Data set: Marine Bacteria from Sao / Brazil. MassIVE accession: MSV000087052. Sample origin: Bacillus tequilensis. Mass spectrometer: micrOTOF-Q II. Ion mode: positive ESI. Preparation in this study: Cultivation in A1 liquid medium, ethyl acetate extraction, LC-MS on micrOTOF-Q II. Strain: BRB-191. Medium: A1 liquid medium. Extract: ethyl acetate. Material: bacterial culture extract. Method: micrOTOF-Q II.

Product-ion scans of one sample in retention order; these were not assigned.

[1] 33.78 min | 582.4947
strong (above 15% of base peak): 582.497; 301.273 | weak (below 15%): 359.318; 302.277; 565.472; 320.285; 566.438; 377.330; 319.280; 284.267; 257.246; 303.276; 117.091; 371.230; 283.183; 360.310; 579.641; 580.301; 299.295; 417.346; 579.450; 382.261; 135.100; 318.167; 309.223; 291.121; 327.307; 493.397; 331.203; 483.419; 545.470; 435.361; 531.378; 107.086; 347.249; 398.251

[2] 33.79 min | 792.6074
strong (above 15% of base peak): 130.158 | weak (below 15%): 792.600; 131.161; 583.445; 575.424; 311.296; 551.318; 102.067; 663.456; 301.300; 379.236; 101.075; 413.243; 484.285; 525.394; 558.575; 497.210; 605.545; 621.337; 753.517; 136.022; 491.356; 376.278; 130.087; 299.244; 337.326; 607.386; 623.903; 632.234; 658.233; 789.565; 551.734

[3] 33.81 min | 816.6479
strong (above 15% of base peak): 816.642; 736.493; 306.739; 262.713; 293.222; 483.755 | weak (below 15%): 300.231; 309.192; 133.084; 390.325; 369.258; 258.236; 349.269; 299.718; 328.736; 115.069; 776.642; 301.271; 302.691; 343.746; 357.786; 643.447; 344.251; 500.344; 109.098; 439.189; 573.348; 590.420; 645.476; 729.535; 131.107; 664.489; 794.555; 757.003; 101.059; 307.274

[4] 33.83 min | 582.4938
strong (above 15% of base peak): 582.492; 301.273 | weak (below 15%): 302.276; 359.311; 319.279; 417.351; 360.324; 131.104; 257.256; 303.277; 117.089; 565.468; 377.331; 317.264; 418.353; 111.114; 169.200; 579.651; 283.260; 329.308; 435.382

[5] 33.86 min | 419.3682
strong (above 15% of base peak): 106.059; 368.183; 302.086; 277.215; 373.173; 298.334; 353.171; 296.251; 352.671; 347.324; 365.299; 368.341; 271.253; 295.223; 143.107; 306.054; 137.101; 371.278; 322.164; 297.100; 281.039; 360.119 | weak (below 15%): 264.727; 417.224

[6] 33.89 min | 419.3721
strong (above 15% of base peak): 349.096; 110.058; 92.051; 376.221; 278.230; 170.188; 417.424; 347.292; 371.196; 417.230; 325.077; 272.078; 323.212; 116.851; 317.291; 320.382; 379.172; 119.081; 377.215; 355.996; 296.011; 375.353; 341.012

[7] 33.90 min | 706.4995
strong (above 15% of base peak): 663.452; 664.459; 439.201; 495.266; 383.143 | weak (below 15%): 665.460; 607.392; 496.268; 440.209; 327.083; 608.395; 384.137; 551.328; 704.482; 297.270; 441.208; 497.264; 328.074; 666.463; 703.498; 665.121

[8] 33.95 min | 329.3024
strong (above 15% of base peak): 109.101; 146.985; 286.159; 327.658; 310.800; 105.010

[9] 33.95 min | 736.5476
strong (above 15% of base peak): 733.536; 663.451; 734.549; 664.453; 495.259; 440.206; 339.214; 439.202; 496.269 | weak (below 15%): 504.323; 285.713; 409.314; 271.196; 361.237; 558.313; 257.181; 261.784; 370.266; 299.732; 379.260; 607.370; 661.450; 393.242; 546.351; 286.212; 329.274; 577.330; 341.421; 346.191; 561.451; 105.024; 386.203; 725.526; 375.194; 665.488; 96.085

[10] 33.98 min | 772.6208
strong (above 15% of base peak): 772.613 | weak (below 15%): 110.060; 301.274; 765.778; 117.086; 367.253; 323.207; 345.290; 113.098; 269.203; 756.598; 343.800; 108.083; 329.328; 688.056; 353.233; 467.839; 101.052; 111.101; 365.765; 383.114; 538.383; 551.339; 418.801; 419.264; 299.706; 397.246; 309.275; 385.376; 451.352; 329.166; 501.873; 598.278; 363.252; 680.132; 720.508

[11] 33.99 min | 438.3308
strong (above 15% of base peak): 106.065; 271.262; 420.333; 329.299 | weak (below 15%): 421.327; 144.084; 272.274; 99.006; 290.274; 119.078; 194.060; 412.221; 392.292; 91.041; 291.283; 268.171; 368.243; 402.304; 419.345; 107.063; 253.970; 287.258; 300.190; 314.222; 390.887; 131.109; 341.264; 340.225; 330.303; 103.072; 363.297; 378.440; 280.122; 203.187; 423.344; 411.384

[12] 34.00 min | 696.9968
strong (above 15% of base peak): 309.282; 291.217; 349.249; 694.496; 117.087; 505.337; 347.244; 115.075; 292.229; 357.329; 465.354; 390.257; 389.257; 425.337; 312.284; 385.247; 355.249; 123.122; 440.199; 565.285; 503.340; 270.719; 407.292; 607.411; 126.043; 118.090; 387.253; 563.369; 620.413; 273.184; 622.407; 664.468 | weak (below 15%): 408.324; 695.285

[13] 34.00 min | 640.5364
strong (above 15% of base peak): 640.543; 623.504; 315.293; 431.372; 285.291; 638.486; 374.330; 371.214; 331.232; 586.891; 287.022; 281.187; 311.198; 508.268; 622.587; 307.259; 626.446; 633.472; 105.003; 427.830; 115.080; 329.329; 292.230; 385.379; 411.269; 421.338; 526.506; 564.392; 621.427; 467.382; 286.310; 579.501 | weak (below 15%): 622.422; 291.209; 149.122; 603.388

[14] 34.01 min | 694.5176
strong (above 15% of base peak): 117.089; 291.218; 349.259; 407.296; 439.208; 465.342; 389.262; 273.175; 309.276; 545.344; 663.470; 523.400; 483.328; 581.422; 692.401; 405.280; 495.245; 664.459; 679.461; 387.266; 680.508; 691.498; 240.111; 307.266; 272.971; 266.170; 418.783; 563.370; 371.174; 502.269; 678.465; 115.082; 487.306; 656.489; 429.276; 270.724

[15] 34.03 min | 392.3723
strong (above 15% of base peak): 285.272; 375.353; 343.319; 111.106; 117.112; 286.271; 147.106; 97.107 | weak (below 15%): 348.242; 131.097; 345.320; 318.033; 127.165; 390.248; 344.338; 303.286; 113.094; 108.980; 373.360; 384.941; 375.035; 129.086; 350.307

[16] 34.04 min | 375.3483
strong (above 15% of base peak): 373.241; 297.245; 267.099; 272.153; 135.087; 150.083; 311.266; 279.034; 298.761; 333.123 | weak (below 15%): 265.966; 134.919

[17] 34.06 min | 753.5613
strong (above 15% of base peak): 297.273; 314.736; 300.230; 273.184; 277.708; 324.244; 326.213; 737.497; 667.383; 117.089; 298.295; 680.453; 604.362; 301.212; 317.202; 347.280; 505.343; 369.364; 328.793; 332.701; 340.230; 387.821; 679.432; 337.237; 336.761; 734.546; 739.362; 276.152; 369.240; 329.133; 291.219; 302.693; 361.227; 736.614; 282.730; 336.111

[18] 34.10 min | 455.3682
strong (above 15% of base peak): 455.369; 453.352 | weak (below 15%): 371.162; 372.166; 452.981; 412.182; 117.092; 341.209; 436.319; 102.115; 307.843; 331.956; 106.064; 352.410; 354.082; 390.256; 337.241; 453.153; 109.096; 124.073; 402.265; 354.293; 439.295; 312.058; 414.186

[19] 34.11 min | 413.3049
strong (above 15% of base peak): 371.171; 413.300; 411.346; 372.187; 341.266; 268.268; 351.226; 133.108; 383.167 | weak (below 15%): 396.364; 107.047; 295.223; 378.838; 358.677; 373.147; 91.048; 371.048; 369.007; 352.013; 382.134; 97.069; 303.782; 371.356; 108.096

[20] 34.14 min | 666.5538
strong (above 15% of base peak): 664.459; 663.442; 607.384; 608.385; 552.333; 361.289; 289.233; 383.141; 145.118; 649.540; 117.089; 311.303; 650.528; 290.234; 384.137; 495.267; 433.351; 496.251; 441.212; 279.202; 297.274; 621.402; 553.334; 113.110; 389.245; 372.143; 551.332; 254.137; 653.499; 327.764 | weak (below 15%): 337.369; 439.207; 505.281; 134.103; 281.245; 428.142

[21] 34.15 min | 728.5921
strong (above 15% of base peak): 728.586; 685.430; 686.441 | weak (below 15%): 301.278; 687.443; 447.360; 726.521; 321.738; 711.571; 292.730; 309.180; 307.260; 389.321; 336.741; 117.093; 465.346; 472.305; 364.305; 133.098; 439.326; 293.765; 407.338; 322.237; 480.335; 284.303; 308.294; 279.194; 361.237; 326.290; 277.709; 448.508; 466.369; 479.364; 395.819; 314.736; 143.070

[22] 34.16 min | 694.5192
strong (above 15% of base peak): 273.187; 117.093; 679.466; 389.247; 447.299; 291.235; 309.311; 505.319; 99.072; 331.207; 367.260; 302.203; 115.088; 621.413; 387.228; 313.203; 563.392; 270.196; 310.279; 311.318; 440.311; 503.317; 656.485; 691.452; 380.773; 561.334; 483.337; 603.557; 349.275; 616.454; 360.241; 415.223; 416.322; 429.294; 614.460; 298.720

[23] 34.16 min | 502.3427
strong (above 15% of base peak): 500.402; 499.397 | weak (below 15%): 446.282; 278.094; 390.218; 130.164; 460.163; 498.886; 447.286; 465.162; 477.128; 131.162; 338.347; 349.191; 485.332; 360.137; 132.983; 282.995; 236.861; 419.234; 335.167; 499.039; 258.227; 102.128; 155.995; 391.253; 432.353; 499.866; 487.249; 279.102; 442.428; 478.117; 449.115; 396.279; 422.150; 107.080

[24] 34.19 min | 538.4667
strong (above 15% of base peak): 538.471; 315.291; 316.293 | weak (below 15%): 536.641; 333.296; 373.332; 257.246; 327.206; 431.354; 98.104; 131.125; 374.336; 282.276; 521.431; 517.866; 446.694; 109.097; 283.289; 110.963; 310.311; 127.166; 368.328; 113.126; 275.289; 487.509; 169.192; 317.300; 523.507; 320.225; 321.253; 431.439; 496.164; 103.072; 334.127; 397.250; 299.304

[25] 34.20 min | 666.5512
strong (above 15% of base peak): 289.243; 145.128; 649.527; 433.346; 361.275; 505.402; 664.438; 283.261; 311.298; 297.286; 563.392; 663.463; 291.305; 663.952; 373.775; 406.146; 341.267; 525.475; 463.176; 552.336; 567.738; 575.487; 655.447 | weak (below 15%): 281.145; 328.164; 578.340; 483.349; 664.677; 358.263; 330.304; 351.163; 390.249; 423.349; 608.419; 664.279; 264.166

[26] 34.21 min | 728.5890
strong (above 15% of base peak): 728.589 | weak (below 15%): 301.274; 685.433; 447.364; 726.535; 302.281; 711.565; 277.700; 292.711; 686.436; 291.207; 133.088; 560.375; 715.508; 311.306; 458.278; 278.211; 97.099; 726.345; 336.755; 292.873; 375.266; 467.516; 478.494; 421.236; 459.296; 262.211; 279.703; 483.002; 336.111; 336.862; 365.766; 448.355; 690.640; 724.694; 101.046

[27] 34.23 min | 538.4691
strong (above 15% of base peak): 538.467; 315.289; 316.292 | weak (below 15%): 131.104; 373.331; 257.248; 333.300; 317.290; 258.255; 327.205; 111.112; 374.343; 536.595; 431.358; 521.453; 489.806; 275.251; 97.110; 523.428; 339.297; 299.294; 311.205; 522.447; 129.084; 132.113; 367.435; 397.267; 535.820

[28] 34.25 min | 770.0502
strong (above 15% of base peak): 770.051; 765.780; 307.263; 341.339; 386.377; 767.485; 761.546; 295.690; 761.054; 367.246; 327.190; 491.429; 385.368; 571.480; 485.310; 719.570; 107.086; 323.220; 308.700; 267.159; 309.286; 648.390; 254.143; 303.252; 696.436; 252.158; 271.253; 298.153; 525.339; 623.508; 290.168; 378.353; 443.286; 465.868; 373.123; 270.718

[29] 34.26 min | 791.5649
strong (above 15% of base peak): 791.574; 130.161; 307.263; 341.336; 589.392; 340.197; 469.776; 272.069; 327.194; 377.875; 492.439; 311.181; 386.434; 377.241; 469.378; 385.366; 421.260; 423.321; 307.350; 315.159; 317.697; 333.253; 399.816; 309.227; 537.839; 581.377; 591.379; 403.353; 449.953; 265.119; 334.182; 455.295; 109.093; 130.096; 346.191; 356.364

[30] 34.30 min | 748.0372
strong (above 15% of base peak): 739.023; 748.032; 745.539; 385.370; 309.208; 341.337; 612.888; 276.149; 441.262; 336.749; 310.206; 737.530; 117.095; 340.217; 380.271; 603.409; 611.302; 314.273; 265.156; 324.228 | weak (below 15%): 376.235; 377.810; 401.340; 740.058; 97.058; 342.342; 252.153; 399.237; 634.429; 307.251; 355.791; 509.456; 311.765; 396.309; 339.390; 395.289

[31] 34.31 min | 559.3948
strong (above 15% of base peak): 559.395 | weak (below 15%): 557.444; 313.296; 556.539; 295.257; 523.442; 407.365; 539.659; 557.633; 290.964; 526.211; 315.947; 277.019; 336.950; 479.096; 556.835; 290.105; 402.213; 426.062; 476.113; 409.113; 387.294; 415.206; 531.443; 540.176; 335.257; 341.802; 396.251; 311.344; 448.477; 451.933; 331.174; 427.091; 276.702; 342.049; 545.451

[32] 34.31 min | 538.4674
strong (above 15% of base peak): 538.468; 315.289; 285.278 | weak (below 15%): 316.291; 373.331; 131.106; 329.306; 257.250; 521.444; 286.284; 431.369; 111.117; 117.088; 391.349; 147.098; 317.292; 275.254; 330.309; 374.331; 536.612; 97.100; 258.242; 113.130; 375.333; 89.054; 522.448

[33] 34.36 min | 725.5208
strong (above 15% of base peak): 301.270; 341.337; 717.010; 311.294; 309.182; 447.353; 385.357; 685.438; 133.087; 717.522; 265.156; 333.781; 378.312; 718.006; 719.510; 708.491; 296.180; 407.327; 667.492; 117.088; 723.615 | weak (below 15%): 302.181; 336.744; 377.796; 437.267; 535.439; 584.452; 591.366; 679.489; 485.324; 590.844; 463.389; 291.214; 306.258

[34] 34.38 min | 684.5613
strong (above 15% of base peak): 684.558 | weak (below 15%): 667.527; 345.298; 117.087; 301.275; 682.480; 257.245; 283.259; 331.191; 363.318; 309.193; 563.366; 403.348; 389.255; 294.215; 548.578; 303.186; 347.262; 323.232; 646.507; 341.344; 668.532; 447.302; 679.428; 364.375; 293.724; 564.348; 300.047; 413.296; 261.172; 505.327; 259.144; 297.236; 329.289; 383.234; 419.316

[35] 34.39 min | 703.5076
strong (above 15% of base peak): 341.343; 701.564; 133.087; 663.462; 276.152; 331.200; 694.994; 289.165; 399.810; 385.365; 377.217; 295.692; 342.343; 397.230; 697.982; 281.163; 297.310; 303.756; 635.364; 353.231; 117.090; 695.520; 300.058; 649.521; 307.178; 684.538; 483.368; 491.428; 601.450; 685.482; 371.224; 563.374; 515.392; 311.292; 277.712; 305.218

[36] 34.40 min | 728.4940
strong (above 15% of base peak): 726.540; 725.548; 301.266; 341.339; 133.086; 299.734; 117.086; 726.022; 394.794; 421.246; 718.003; 333.777; 711.573; 314.245; 327.206; 322.245; 378.231; 321.747; 397.240; 723.951; 605.483; 103.072; 309.272; 618.404; 306.728; 441.293; 712.549; 355.772; 288.186; 302.272; 328.741; 309.215; 111.120; 134.093; 661.393; 389.112

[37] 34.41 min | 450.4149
strong (above 15% of base peak): 299.295; 433.392; 117.089; 357.347 | weak (below 15%): 371.168; 95.078; 300.299; 434.412; 383.756; 102.121; 414.358; 415.389; 381.418; 275.194; 97.101; 121.097; 448.423; 104.104; 140.100; 319.734; 70.074; 284.163; 436.309; 151.105; 119.047; 107.062; 309.165; 413.191; 407.357; 299.048; 299.160; 433.847; 447.953; 299.695; 430.915; 370.820

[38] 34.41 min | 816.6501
strong (above 15% of base peak): 816.653; 307.254; 402.794; 276.706; 309.171; 117.095; 103.029; 116.051; 469.041; 539.382; 523.314; 101.056; 274.176; 313.736; 111.115 | weak (below 15%): 378.212; 481.354; 510.302; 563.383; 731.525; 612.702; 375.181; 476.444; 604.372; 789.659; 723.781; 733.899; 131.104; 665.535; 743.984; 613.210; 712.500; 425.310; 766.613; 442.282; 505.484

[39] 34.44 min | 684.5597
strong (above 15% of base peak): 684.560 | weak (below 15%): 301.266; 403.343; 345.300; 115.076; 421.358; 269.204; 117.089; 668.563; 669.523; 682.565; 499.377; 377.220; 667.545; 404.327; 309.278; 349.181; 398.243; 461.369; 463.296; 363.312; 682.738; 462.386; 276.156; 666.643; 428.257; 397.767; 339.208; 438.272; 425.306; 413.718; 285.271; 334.779; 519.443; 373.208; 399.797

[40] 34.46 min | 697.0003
strong (above 15% of base peak): 389.252; 117.089; 563.385; 447.292; 505.328; 679.464; 291.214; 302.214; 407.308; 331.208; 273.186; 309.262; 465.337; 390.255; 262.198; 621.423; 311.291; 695.440; 506.348; 619.409; 349.265; 99.075; 564.367; 448.289; 561.361; 622.398; 371.231; 599.453; 360.253; 661.435; 292.215; 302.719; 97.057; 694.439
